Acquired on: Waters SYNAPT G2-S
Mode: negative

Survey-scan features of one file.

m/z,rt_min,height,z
514.377,7.09,4.9e4,-
650.256,7.09,3.5e4,1
718.244,7.09,1.8e4,1
786.230,7.09,9.5e3,1
854.217,7.09,4.2e3,1
640.228,7.09,2.7e3,1
780.213,7.09,2.2e3,1
922.203,7.09,2.2e3,1
734.212,7.09,1.7e3,1
708.213,7.09,1.7e3,1
848.199,7.09,1.3e3,1
776.201,7.09,1.3e3,-
990.191,7.11,1.0e3,1
165.979,7.17,3.9e3,-
174.956,7.19,8.4e3,-
588.896,7.19,1.2e3,1
378.917,7.20,1.8e3,1
242.943,7.22,2.9e3,-
520.908,7.22,1.8e3,1
248.960,7.27,6.5e3,-
130.966,7.27,2.5e3,-
310.930,7.27,1.7e3,-
224.938,7.27,7.5e2,-
180.973,7.29,2.8e3,-
588.895,7.29,1.1e3,-
516.290,7.31,1.7e3,-
304.913,7.31,8.3e2,-
518.869,7.31,8.0e2,-
112.986,7.35,7.1e3,-
154.947,7.35,1.1e3,-
306.918,7.35,9.2e2,-
215.128,7.37,2.2e3,-
237.111,7.37,1.8e3,-
384.934,7.39,2.7e3,-
450.881,7.39,7.5e2,-
102.957,7.40,8.5e2,-
452.921,7.42,2.2e3,-
316.947,7.47,4.4e3,-
446.905,7.49,1.2e3,-
242.176,7.51,2.8e3,-
